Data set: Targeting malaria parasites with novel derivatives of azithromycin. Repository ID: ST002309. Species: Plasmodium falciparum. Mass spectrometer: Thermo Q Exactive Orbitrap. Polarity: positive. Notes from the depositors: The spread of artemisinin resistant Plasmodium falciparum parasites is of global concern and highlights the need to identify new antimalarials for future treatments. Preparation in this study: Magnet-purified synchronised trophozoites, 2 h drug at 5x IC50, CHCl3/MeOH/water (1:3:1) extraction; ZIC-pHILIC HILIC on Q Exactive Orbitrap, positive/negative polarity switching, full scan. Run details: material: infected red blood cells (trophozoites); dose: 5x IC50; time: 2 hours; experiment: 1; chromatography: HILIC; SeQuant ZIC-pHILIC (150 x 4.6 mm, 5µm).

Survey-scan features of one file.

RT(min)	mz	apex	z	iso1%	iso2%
9.05	592.799	5.7e4	-	-	-
9.05	357.283	4.1e4	-	-	-
9.05	916.295	3.5e4	-	-	-
9.05	1042.265	3.3e4	-	-	-
9.06	999.776	1.1e5	-	-	-
9.08	1010.767	1.3e5	-	-	-
9.08	853.793	9.7e4	-	-	-
9.08	1189.720	5.0e4	-	-	-
9.08	1116.731	4.6e4	-	-	-
9.08	833.784	4.5e4	-	-	-
9.08	166.975	3.5e4	-	-	-
9.08	770.308	3.1e4	-	-	-
9.09	175.108	1.7e5	-	-	-
9.09	1178.730	6.8e4	-	-	-
9.09	151.096	5.6e4	-	-	-
9.09	142.111	4.2e4	-	-	-
9.09	116.107	3.7e4	-	-	-
9.09	498.401	3.2e4	-	-	-
9.09	679.555	2.5e4	-	-	-
9.11	643.838	8.6e4	-	-	-
9.11	780.800	5.8e4	-	-	-
9.11	340.191	4.9e4	-	-	-
9.11	227.138	4.5e4	-	-	-
9.11	422.891	3.9e4	-	-	-
9.11	106.086	2.8e4	-	-	-
9.11	1053.258	2.8e4	-	-	-
9.13	241.154	5.0e4	-	-	-
9.13	299.154	3.8e4	-	-	-
9.13	348.773	3.6e4	-	-	-
9.14	948.767	5.4e4	-	-	-
9.14	190.107	5.4e4	-	-	-
9.14	1011.265	5.3e4	-	-	-
9.14	393.864	4.9e4	-	-	-
9.14	352.754	4.3e4	-	-	-
9.14	940.777	3.9e4	-	-	-
9.14	308.568	3.2e4	-	-	-
9.14	239.089	3.1e4	-	-	-
9.16	1220.721	8.0e4	-	-	-
9.16	218.110	5.1e4	-	-	-
9.16	257.151	4.5e4	-	-	-
9.16	318.144	4.0e4	-	-	-
9.16	854.294	3.5e4	-	-	-
9.16	187.144	3.5e4	-	-	-
9.16	269.124	3.4e4	-	-	-
9.16	312.217	3.4e4	-	-	-
9.17	873.802	1.2e5	-	-	-
9.17	790.320	5.8e4	-	-	-
9.17	517.866	4.9e4	-	-	-
9.17	664.349	3.9e4	2	79	-
9.17	162.076	3.7e4	-	-	-
9.19	131.162	8.3e4	-	-	-
9.19	256.148	7.1e4	-	-	-
9.19	383.687	5.2e4	2	33	-
9.19	1125.746	4.4e4	-	-	-
9.19	197.090	3.6e4	-	-	-
9.19	272.233	3.3e4	-	-	-
9.21	302.676	4.9e4	-	-	-
9.21	622.356	3.3e4	-	-	-
9.21	1108.740	3.0e4	-	-	-
9.22	705.838	1.4e5	-	-	-
9.22	864.784	4.6e4	-	-	-
9.22	1167.738	4.4e4	-	-	-
9.22	212.130	3.1e4	-	-	-
9.22	499.827	3.0e4	-	-	-
9.22	1011.769	2.9e4	-	-	-
9.24	789.820	1.5e5	-	-	-
9.24	302.564	6.3e4	-	-	-
9.24	250.118	6.0e4	-	-	-
9.24	1053.761	3.4e4	-	-	-
9.24	313.143	3.2e4	-	-	-
9.25	717.330	5.0e4	-	-	-
9.25	284.222	3.9e4	-	-	-
9.25	782.775	3.4e4	-	-	-
9.25	969.779	3.3e4	-	-	-
9.25	249.206	3.2e4	-	-	-
9.25	128.936	2.7e4	-	-	-
9.27	926.786	1.4e5	1	29	-
9.27	1032.089	4.2e4	-	-	-
9.27	227.156	3.3e4	-	-	-
9.27	340.093	2.8e4	-	-	-
9.27	294.207	2.6e4	-	-	-
9.29	373.233	2.1e5	-	-	-
9.29	398.884	3.3e4	-	-	-
9.30	769.811	9.2e4	-	-	-
9.30	114.091	6.4e4	-	-	-
9.30	832.312	4.6e4	-	-	-
9.30	801.311	4.4e4	-	-	-
9.30	114.055	4.0e4	-	-	-
9.30	365.208	3.6e4	-	-	-
9.32	150.112	1.3e5	-	-	-
9.32	453.292	5.7e4	-	-	-
9.32	285.241	3.3e4	-	-	-
9.32	187.144	3.2e4	-	-	-
9.33	1030.776	9.3e4	-	-	-
9.33	444.245	5.5e4	-	-	-
9.33	727.339	4.9e4	-	-	-
9.33	738.623	4.4e4	-	-	-
9.33	340.204	4.3e4	-	-	-
9.33	874.303	3.7e4	2	94	-
9.35	462.850	5.8e4	-	-	-
